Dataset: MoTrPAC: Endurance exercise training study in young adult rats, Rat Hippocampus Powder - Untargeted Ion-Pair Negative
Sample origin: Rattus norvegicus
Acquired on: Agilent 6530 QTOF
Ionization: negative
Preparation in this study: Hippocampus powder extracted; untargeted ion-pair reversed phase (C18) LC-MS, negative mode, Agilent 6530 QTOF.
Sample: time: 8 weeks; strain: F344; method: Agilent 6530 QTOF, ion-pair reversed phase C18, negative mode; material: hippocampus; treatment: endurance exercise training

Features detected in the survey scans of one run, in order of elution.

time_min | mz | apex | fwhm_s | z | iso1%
12.14 | 741.809 | 2.0e3 | 20 | - | -
12.16 | 836.149 | 1.0e3 | 7 | - | -
12.19 | 387.027 | 1.9e3 | 12 | - | -
12.19 | 511.018 | 1.1e3 | 10 | - | -
12.19 | 390.000 | 1.1e3 | 13 | - | -
12.21 | 472.004 | 1.8e3 | 6 | - | -
12.21 | 100.934 | 1.5e3 | 12 | - | -
12.21 | 141.017 | 1.2e3 | 20 | - | -
12.21 | 554.008 | 1.2e3 | 10 | - | -
12.22 | 469.030 | 3.1e3 | 8 | - | -
12.22 | 709.024 | 1.3e3 | 7 | - | -
12.22 | 143.992 | 1.2e3 | 7 | - | -
12.22 | 711.996 | 1.0e3 | 11 | - | -
12.24 | 505.002 | 2.6e3 | 15 | - | -
12.24 | 547.992 | 1.8e3 | 13 | - | -
12.24 | 587.006 | 1.7e3 | 21 | - | -
12.24 | 389.240 | 1.5e3 | 5 | - | -
12.25 | 463.013 | 3.9e3 | 16 | 1 | 20
12.25 | 589.978 | 1.5e3 | 17 | - | -
12.25 | 217.003 | 1.4e3 | 17 | - | -
12.25 | 632.966 | 1.2e3 | 14 | - | -
12.27 | 669.009 | 1.5e3 | 12 | - | -
12.27 | 580.989 | 1.3e3 | 9 | - | -
12.27 | 662.991 | 1.3e3 | 9 | - | -
12.29 | 465.987 | 3.2e3 | 10 | - | -
12.29 | 381.010 | 2.8e3 | 11 | - | -
12.29 | 545.017 | 2.5e3 | 18 | - | -
12.29 | 538.999 | 2.1e3 | 8 | - | -
12.29 | 299.006 | 2.0e3 | 5 | - | -
12.29 | 621.006 | 1.8e3 | 10 | - | -
12.29 | 629.993 | 1.7e3 | 12 | 1 | 31
12.29 | 627.019 | 1.7e3 | 18 | - | -
12.29 | 219.978 | 1.5e3 | 14 | - | -
12.29 | 276.992 | 1.5e3 | 12 | - | -
12.29 | 665.966 | 1.4e3 | 7 | - | -
12.29 | 468.961 | 1.2e3 | 15 | - | -
12.29 | 119.036 | 1.1e3 | 16 | - | -
12.29 | 501.959 | 1.0e3 | 6 | - | -
12.30 | 507.976 | 1.9e3 | 17 | - | -
12.30 | 430.329 | 1.7e3 | 13 | - | -
12.30 | 422.999 | 1.5e3 | 20 | - | -
12.30 | 374.994 | 1.3e3 | 11 | - | -
12.30 | 427.355 | 1.3e3 | 13 | - | -
12.30 | 383.985 | 1.2e3 | 18 | - | -
12.30 | 456.995 | 1.2e3 | 10 | - | -
12.30 | 703.004 | 1.2e3 | 8 | - | -
12.30 | 395.882 | 1.1e3 | 9 | - | -
12.32 | 425.972 | 1.3e3 | 15 | - | -
12.32 | 592.952 | 1.1e3 | 14 | - | -
12.32 | 541.197 | 1.1e3 | 10 | - | -
12.32 | 510.950 | 1.0e3 | 20 | - | -
12.32 | 650.815 | 1.0e3 | 22 | - | -
12.34 | 408.055 | 1.1e3 | 4 | - | -
12.34 | 583.964 | 1.0e3 | 14 | - | -
12.34 | 480.988 | 1.0e3 | 9 | - | -
12.40 | 1181.371 | 1.1e3 | 7 | - | -
12.42 | 243.899 | 1.0e3 | 27 | - | -
12.44 | 225.926 | 3.1e3 | 18 | - | -
12.45 | 308.998 | 1.2e3 | 8 | - | -
12.45 | 671.981 | 1.2e3 | 22 | - | -
12.47 | 414.259 | 2.9e3 | 9 | 1 | 35
12.47 | 833.129 | 1.0e3 | 8 | - | -
12.50 | 505.004 | 1.6e3 | 13 | - | -
12.52 | 924.123 | 1.4e3 | 9 | - | -
12.54 | 557.030 | 1.0e3 | 13 | - | -
12.55 | 879.390 | 1.1e3 | 7 | 2 | 113
12.57 | 559.187 | 1.1e3 | 7 | - | -
12.59 | 294.983 | 1.4e3 | 6 | - | -
12.59 | 820.769 | 1.2e3 | 43 | - | -
12.62 | 669.014 | 1.2e3 | 7 | - | -
12.69 | 669.029 | 1.2e3 | 8 | - | -
12.69 | 484.376 | 1.1e3 | 7 | - | -
12.70 | 691.046 | 1.0e3 | 7 | - | -
12.74 | 545.022 | 1.4e3 | 28 | - | -
12.74 | 563.024 | 1.0e3 | 11 | - | -
12.75 | 603.025 | 1.1e3 | 14 | - | -
12.75 | 595.998 | 1.0e3 | 17 | - | -
12.77 | 781.044 | 1.1e3 | 9 | - | -
12.80 | 474.980 | 1.0e3 | 10 | - | -
12.82 | 474.236 | 1.5e3 | 7 | - | -
12.82 | 653.033 | 1.2e3 | 23 | - | -
12.82 | 719.024 | 1.0e3 | 5 | - | -
12.84 | 643.031 | 1.3e3 | 10 | - | -
12.84 | 577.030 | 1.1e3 | 8 | - | -
12.84 | 431.289 | 1.0e3 | 9 | - | -
12.85 | 425.338 | 1.5e3 | 7 | - | -
12.85 | 571.035 | 1.2e3 | 11 | - | -
12.87 | 589.032 | 1.2e3 | 6 | - | -
12.87 | 605.036 | 1.2e3 | 7 | - | -
12.87 | 541.031 | 1.1e3 | 15 | - | -
12.87 | 573.039 | 1.0e3 | 7 | - | -
12.89 | 609.032 | 1.4e3 | 33 | - | -
12.90 | 673.036 | 1.1e3 | 16 | - | -
12.90 | 685.046 | 1.0e3 | 17 | - | -
12.92 | 569.028 | 1.4e3 | 6 | - | -
12.92 | 470.261 | 1.2e3 | 19 | - | -
12.92 | 579.027 | 1.2e3 | 6 | - | -
12.94 | 791.030 | 1.2e3 | 8 | - | -
12.94 | 729.040 | 1.1e3 | 7 | - | -
12.94 | 685.030 | 1.1e3 | 12 | - | -
12.95 | 695.035 | 1.3e3 | 20 | - | -
12.95 | 669.038 | 1.3e3 | 9 | - | -
12.95 | 623.032 | 1.1e3 | 5 | - | -
12.97 | 605.025 | 1.2e3 | 7 | - | -
12.97 | 781.032 | 1.1e3 | 8 | - | -
12.99 | 645.028 | 1.7e3 | 30 | - | -
12.99 | 583.034 | 1.3e3 | 16 | - | -
12.99 | 795.030 | 1.3e3 | 9 | - | -
12.99 | 625.042 | 1.3e3 | 14 | - | -
12.99 | 821.029 | 1.2e3 | 15 | - | -
12.99 | 629.024 | 1.2e3 | 14 | - | -
12.99 | 807.057 | 1.2e3 | 12 | - | -
13.00 | 558.328 | 2.4e3 | 6 | - | -
13.00 | 753.037 | 1.3e3 | 18 | - | -
13.00 | 611.041 | 1.2e3 | 16 | - | -
13.02 | 859.034 | 1.3e3 | 5 | - | -
13.02 | 555.354 | 1.2e3 | 14 | - | -
13.02 | 843.037 | 1.2e3 | 10 | - | -
13.05 | 511.018 | 1.7e3 | 42 | - | -
13.05 | 589.034 | 1.3e3 | 18 | - | -
13.05 | 513.995 | 1.1e3 | 18 | - | -
13.07 | 593.029 | 2.4e3 | 45 | - | -
13.07 | 721.034 | 1.5e3 | 6 | - | -
13.07 | 777.039 | 1.2e3 | 7 | - | -
13.07 | 667.050 | 1.1e3 | 9 | - | -
13.07 | 1122.998 | 1.1e3 | 23 | - | -
13.07 | 575.032 | 1.1e3 | 14 | - | -
13.07 | 905.039 | 1.1e3 | 16 | - | -
13.09 | 639.038 | 1.5e3 | 7 | - | -
13.09 | 661.041 | 1.3e3 | 16 | - | -
13.09 | 829.055 | 1.2e3 | 6 | - | -
13.09 | 607.039 | 1.2e3 | 7 | - | -
13.09 | 693.042 | 1.2e3 | 6 | - | -
13.09 | 505.010 | 1.1e3 | 25 | - | -
13.09 | 579.039 | 1.1e3 | 12 | - | -
13.10 | 835.042 | 1.6e3 | 8 | - | -
13.10 | 563.022 | 1.2e3 | 12 | - | -
13.12 | 619.032 | 1.7e3 | 10 | - | -
13.12 | 659.031 | 1.6e3 | 28 | - | -
13.12 | 671.036 | 1.5e3 | 12 | - | -
13.12 | 765.040 | 1.3e3 | 8 | - | -
13.12 | 591.032 | 1.3e3 | 23 | - | -
13.12 | 251.096 | 1.1e3 | 6 | - | -
13.12 | 143.108 | 1.1e3 | 4 | - | -
13.14 | 401.339 | 2.7e3 | 4 | - | -
13.14 | 645.037 | 1.9e3 | 9 | - | -
13.14 | 665.043 | 1.4e3 | 10 | - | -
13.14 | 813.040 | 1.3e3 | 12 | - | -
13.14 | 897.034 | 1.2e3 | 8 | - | -
13.14 | 636.015 | 1.1e3 | 28 | - | -
13.14 | 740.045 | 1.1e3 | 8 | - | -
13.15 | 378.154 | 2.8e3 | 7 | - | -
13.15 | 699.047 | 1.6e3 | 14 | 1 | 55
13.15 | 531.021 | 1.1e3 | 19 | - | -
13.15 | 519.022 | 1.1e3 | 7 | - | -
13.15 | 553.033 | 1.1e3 | 10 | - | -
13.17 | 356.171 | 4.2e3 | 6 | - | -
13.17 | 293.175 | 2.4e3 | 7 | - | -
13.17 | 375.179 | 2.3e3 | 6 | - | -
13.17 | 569.025 | 2.1e3 | 20 | - | -
13.17 | 641.045 | 1.7e3 | 20 | - | -
13.17 | 819.040 | 1.4e3 | 21 | - | -
13.17 | 595.033 | 1.3e3 | 29 | - | -
13.19 | 601.029 | 1.8e3 | 43 | - | -
13.19 | 707.030 | 1.8e3 | 10 | - | -
13.19 | 787.047 | 1.7e3 | 9 | - | -
13.19 | 899.044 | 1.5e3 | 7 | - | -
13.19 | 549.016 | 1.5e3 | 35 | - | -
13.19 | 873.044 | 1.4e3 | 20 | - | -
13.19 | 620.034 | 1.2e3 | 14 | - | -
13.19 | 614.030 | 1.1e3 | 17 | - | -
13.19 | 923.068 | 1.1e3 | 8 | - | -
13.19 | 945.062 | 1.1e3 | 22 | - | -
13.20 | 633.036 | 2.2e3 | 36 | - | -
13.20 | 715.034 | 2.2e3 | 11 | - | -
13.20 | 649.029 | 2.0e3 | 12 | 1 | 54
13.20 | 687.041 | 1.9e3 | 38 | 1 | 52
13.20 | 587.029 | 1.8e3 | 35 | 1 | 39
13.20 | 879.060 | 1.4e3 | 10 | - | -
13.20 | 563.016 | 1.3e3 | 8 | - | -
13.20 | 919.055 | 1.1e3 | 12 | - | -
13.20 | 646.033 | 1.1e3 | 7 | - | -
13.20 | 662.031 | 1.1e3 | 8 | - | -
13.20 | 463.133 | 1.0e3 | 6 | - | -
13.22 | 717.044 | 1.8e3 | 17 | - | -
13.22 | 715.047 | 1.7e3 | 19 | - | -
13.22 | 785.038 | 1.7e3 | 16 | - | -
13.22 | 631.034 | 1.4e3 | 9 | - | -
13.22 | 571.033 | 1.4e3 | 26 | - | -
13.22 | 913.052 | 1.3e3 | 11 | - | -
13.22 | 678.021 | 1.1e3 | 11 | - | -
13.24 | 761.033 | 1.9e3 | 25 | - | -
13.24 | 613.028 | 1.8e3 | 21 | - | -
13.24 | 739.046 | 1.8e3 | 11 | - | -
13.24 | 865.050 | 1.7e3 | 30 | - | -
13.24 | 833.038 | 1.6e3 | 8 | - | -
13.24 | 587.016 | 1.6e3 | 10 | - | -
13.24 | 607.030 | 1.5e3 | 20 | - | -
13.24 | 537.020 | 1.4e3 | 13 | - | -
13.24 | 939.052 | 1.3e3 | 37 | - | -
13.24 | 573.027 | 1.1e3 | 19 | - | -
13.24 | 636.020 | 1.1e3 | 13 | - | -
13.24 | 628.033 | 1.1e3 | 25 | - | -
13.24 | 889.040 | 1.0e3 | 15 | - | -
13.25 | 655.031 | 2.0e3 | 35 | - | -
13.25 | 777.048 | 1.8e3 | 11 | - | -
13.25 | 671.043 | 1.7e3 | 26 | - | -
13.25 | 667.043 | 1.6e3 | 10 | 1 | 66
13.25 | 591.024 | 1.3e3 | 6 | - | -
13.25 | 555.020 | 1.3e3 | 16 | - | -
13.25 | 545.024 | 1.2e3 | 19 | - | -
13.25 | 720.049 | 1.2e3 | 15 | - | -
13.27 | 597.026 | 1.9e3 | 20 | - | -
13.27 | 823.043 | 1.9e3 | 16 | - | -
13.27 | 799.046 | 1.8e3 | 18 | 1 | 54
13.27 | 845.040 | 1.7e3 | 15 | - | -
13.27 | 635.039 | 1.5e3 | 28 | - | -
13.27 | 935.048 | 1.2e3 | 12 | - | -
13.27 | 840.054 | 1.2e3 | 8 | - | -
13.27 | 708.046 | 1.2e3 | 10 | - | -
13.27 | 722.054 | 1.1e3 | 11 | - | -
13.27 | 786.038 | 1.1e3 | 8 | - | -
13.29 | 551.032 | 2.4e3 | 50 | - | -
13.29 | 657.040 | 2.3e3 | 13 | - | -
13.29 | 641.036 | 1.9e3 | 19 | - | -
13.29 | 763.043 | 1.8e3 | 14 | 1 | 66
13.29 | 883.050 | 1.6e3 | 27 | - | -
13.29 | 619.034 | 1.5e3 | 8 | - | -
13.29 | 1038.021 | 1.5e3 | 39 | - | -
13.29 | 847.044 | 1.5e3 | 28 | - | -
13.29 | 853.046 | 1.4e3 | 25 | - | -
13.29 | 575.025 | 1.4e3 | 6 | - | -
13.29 | 925.043 | 1.4e3 | 13 | - | -
13.29 | 919.041 | 1.3e3 | 23 | 1 | 72
13.29 | 897.059 | 1.3e3 | 12 | - | -
13.29 | 559.029 | 1.2e3 | 10 | - | -
13.29 | 776.043 | 1.1e3 | 6 | - | -
13.29 | 646.026 | 1.0e3 | 6 | - | -
13.29 | 756.043 | 1.0e3 | 6 | - | -
13.30 | 813.055 | 1.8e3 | 11 | - | -
13.30 | 581.027 | 1.7e3 | 12 | - | -
13.30 | 798.042 | 1.5e3 | 15 | - | -
13.30 | 877.050 | 1.5e3 | 11 | - | -
13.30 | 865.061 | 1.4e3 | 9 | - | -
13.30 | 758.050 | 1.4e3 | 17 | - | -
13.30 | 937.056 | 1.3e3 | 24 | - | -
13.30 | 951.054 | 1.2e3 | 23 | - | -
13.30 | 802.039 | 1.2e3 | 16 | - | -
13.30 | 594.026 | 1.1e3 | 14 | - | -
13.30 | 726.048 | 1.1e3 | 10 | - | -
13.30 | 744.029 | 1.0e3 | 15 | - | -
13.30 | 860.066 | 1.0e3 | 7 | - | -
13.32 | 777.036 | 2.3e3 | 11 | - | -
13.32 | 643.037 | 2.3e3 | 30 | 1 | 52
13.32 | 659.028 | 2.2e3 | 8 | - | -
13.32 | 719.047 | 1.9e3 | 6 | - | -
13.32 | 583.040 | 1.3e3 | 8 | - | -
13.32 | 594.038 | 1.1e3 | 12 | - | -
13.32 | 742.044 | 1.1e3 | 18 | - | -
13.32 | 740.035 | 1.0e3 | 8 | - | -
13.34 | 717.036 | 2.2e3 | 9 | - | -
13.34 | 789.042 | 2.0e3 | 21 | 1 | 52
13.34 | 811.043 | 1.9e3 | 11 | - | -
13.34 | 653.028 | 1.8e3 | 47 | - | -
13.34 | 873.053 | 1.7e3 | 10 | - | -
13.34 | 893.060 | 1.4e3 | 9 | - | -
13.34 | 563.027 | 1.3e3 | 17 | - | -
13.34 | 738.048 | 1.2e3 | 12 | - | -
13.34 | 899.063 | 1.2e3 | 8 | - | -
13.34 | 621.040 | 1.1e3 | 7 | - | -
13.34 | 513.994 | 1.1e3 | 43 | - | -
13.34 | 642.035 | 1.1e3 | 6 | - | -
13.34 | 692.049 | 1.1e3 | 8 | - | -
13.34 | 782.035 | 1.0e3 | 6 | - | -
13.35 | 677.032 | 2.3e3 | 36 | - | -
13.35 | 807.036 | 2.2e3 | 17 | 1 | 51
13.35 | 781.046 | 2.2e3 | 20 | - | -
13.35 | 855.047 | 2.1e3 | 34 | - | -
13.35 | 659.044 | 1.9e3 | 7 | - | -
13.35 | 567.023 | 1.3e3 | 12 | - | -
13.35 | 804.052 | 1.2e3 | 12 | - | -
13.35 | 826.049 | 1.1e3 | 13 | - | -
13.35 | 575.034 | 1.1e3 | 6 | - | -
13.35 | 628.045 | 1.0e3 | 12 | - | -
13.37 | 665.039 | 2.3e3 | 18 | - | -
13.37 | 885.047 | 2.1e3 | 25 | - | -
13.37 | 721.043 | 2.1e3 | 23 | - | -
13.37 | 953.044 | 2.0e3 | 27 | 1 | 38
13.37 | 703.038 | 1.9e3 | 24 | - | -
13.37 | 829.040 | 1.9e3 | 9 | - | -
13.37 | 699.036 | 1.8e3 | 11 | - | -
13.37 | 783.046 | 1.8e3 | 22 | - | -
13.37 | 472.004 | 1.8e3 | 6 | - | -
13.37 | 706.046 | 1.8e3 | 8 | - | -
13.37 | 793.049 | 1.7e3 | 25 | - | -
13.37 | 917.052 | 1.6e3 | 29 | 1 | 55
13.37 | 716.048 | 1.5e3 | 24 | - | -
13.37 | 702.047 | 1.2e3 | 21 | - | -
13.37 | 596.011 | 1.2e3 | 8 | - | -
13.39 | 755.043 | 2.3e3 | 28 | 1 | 47
13.39 | 761.042 | 2.2e3 | 19 | 1 | 45
13.39 | 661.037 | 2.1e3 | 19 | - | -
13.39 | 689.038 | 2.0e3 | 14 | - | -
13.39 | 801.040 | 2.0e3 | 19 | - | -
13.39 | 625.025 | 1.6e3 | 30 | - | -
13.39 | 635.024 | 1.6e3 | 18 | - | -
13.39 | 915.062 | 1.4e3 | 33 | - | -
13.39 | 744.045 | 1.4e3 | 16 | - | -
13.39 | 875.047 | 1.4e3 | 7 | - | -
13.39 | 905.048 | 1.3e3 | 17 | 1 | 49
13.39 | 583.031 | 1.3e3 | 19 | - | -
13.39 | 740.049 | 1.2e3 | 10 | - | -
13.39 | 732.048 | 1.2e3 | 12 | - | -
13.39 | 672.040 | 1.1e3 | 8 | - | -
13.39 | 100.934 | 1.1e3 | 13 | - | -
13.40 | 691.040 | 2.1e3 | 35 | - | -
13.40 | 587.016 | 2.0e3 | 25 | - | -
13.40 | 849.045 | 1.9e3 | 27 | 1 | 50
13.40 | 871.045 | 1.5e3 | 24 | - | -
13.40 | 595.026 | 1.5e3 | 14 | - | -
13.40 | 666.033 | 1.3e3 | 27 | - | -
13.40 | 555.014 | 1.3e3 | 8 | - | -
13.40 | 585.019 | 1.3e3 | 8 | - | -
13.40 | 850.069 | 1.1e3 | 9 | - | -
13.42 | 845.053 | 2.1e3 | 28 | - | -
13.42 | 783.038 | 2.1e3 | 9 | - | -
13.42 | 674.044 | 1.5e3 | 26 | - | -
13.42 | 949.062 | 1.3e3 | 17 | - | -
13.42 | 664.043 | 1.3e3 | 12 | - | -
13.42 | 537.014 | 1.2e3 | 15 | - | -
13.42 | 943.068 | 1.1e3 | 17 | - | -
13.44 | 458.240 | 2.0e3 | 7 | - | -
13.44 | 615.037 | 1.9e3 | 30 | - | -
13.44 | 891.047 | 1.5e3 | 24 | - | -
13.44 | 591.030 | 1.2e3 | 8 | - | -
13.44 | 830.056 | 1.1e3 | 16 | - | -
13.44 | 862.073 | 1.1e3 | 5 | - | -
13.44 | 664.026 | 1.0e3 | 8 | - | -
13.45 | 737.038 | 2.7e3 | 45 | - | -
13.45 | 809.044 | 2.6e3 | 46 | - | -
13.45 | 835.049 | 2.4e3 | 18 | - | -
13.45 | 825.052 | 2.3e3 | 28 | - | -
13.45 | 785.048 | 2.2e3 | 26 | - | -
13.45 | 853.049 | 1.8e3 | 5 | - | -
13.45 | 909.055 | 1.4e3 | 20 | - | -
13.45 | 895.047 | 1.3e3 | 5 | - | -
13.45 | 925.059 | 1.2e3 | 36 | - | -
13.45 | 565.036 | 1.2e3 | 19 | - | -
13.45 | 866.061 | 1.2e3 | 13 | - | -
13.45 | 634.037 | 1.1e3 | 31 | - | -
13.47 | 827.039 | 2.1e3 | 23 | - | -
13.47 | 611.027 | 1.8e3 | 14 | - | -
13.47 | 663.032 | 1.6e3 | 8 | - | -
13.47 | 589.033 | 1.4e3 | 8 | - | -
13.47 | 670.035 | 1.4e3 | 6 | - | -
13.47 | 927.061 | 1.4e3 | 39 | - | -
13.47 | 708.041 | 1.3e3 | 5 | - | -
13.47 | 947.067 | 1.2e3 | 25 | - | -
13.47 | 557.008 | 1.1e3 | 19 | - | -
13.47 | 704.030 | 1.1e3 | 5 | - | -
13.49 | 555.354 | 3.1e3 | 6 | - | -
13.49 | 805.041 | 2.3e3 | 25 | - | -
13.49 | 619.026 | 1.9e3 | 10 | - | -
13.49 | 899.049 | 1.6e3 | 14 | - | -
13.49 | 631.023 | 1.3e3 | 7 | - | -
13.49 | 774.048 | 1.3e3 | 17 | - | -
13.49 | 728.035 | 1.3e3 | 21 | - | -
13.50 | 819.044 | 2.3e3 | 31 | - | -
13.50 | 691.035 | 2.3e3 | 28 | - | -
13.50 | 685.042 | 2.2e3 | 35 | - | -
13.50 | 831.054 | 1.8e3 | 19 | - | -
13.50 | 844.043 | 1.4e3 | 16 | - | -
13.50 | 804.042 | 1.3e3 | 9 | - | -
13.50 | 668.043 | 1.3e3 | 10 | - | -
13.50 | 824.051 | 1.1e3 | 15 | - | -
13.50 | 933.062 | 1.1e3 | 14 | - | -
13.52 | 829.051 | 2.0e3 | 11 | - | -
13.52 | 763.031 | 1.9e3 | 10 | - | -
13.52 | 901.059 | 1.6e3 | 26 | - | -
13.52 | 776.051 | 1.5e3 | 21 | - | -
13.52 | 559.020 | 1.4e3 | 11 | - | -
13.52 | 595.018 | 1.3e3 | 7 | - | -
13.52 | 710.048 | 1.3e3 | 23 | - | -
13.52 | 692.051 | 1.1e3 | 9 | - | -
13.52 | 539.015 | 1.0e3 | 12 | - | -
13.54 | 807.051 | 3.0e3 | 9 | - | -
13.54 | 773.045 | 2.7e3 | 44 | - | -
13.54 | 763.042 | 2.5e3 | 15 | - | -
13.54 | 827.053 | 2.4e3 | 21 | - | -
13.54 | 811.055 | 2.2e3 | 13 | - | -
13.54 | 861.053 | 1.9e3 | 54 | - | -
13.54 | 859.051 | 1.9e3 | 32 | - | -
13.54 | 873.041 | 1.8e3 | 7 | - | -
13.54 | 593.019 | 1.7e3 | 7 | - | -
13.54 | 132.923 | 1.7e3 | 6 | - | -
13.54 | 554.007 | 1.5e3 | 35 | - | -
13.54 | 648.025 | 1.4e3 | 17 | - | -
13.54 | 931.059 | 1.3e3 | 19 | - | -
13.54 | 626.034 | 1.3e3 | 17 | - | -
13.54 | 700.032 | 1.0e3 | 6 | - | -
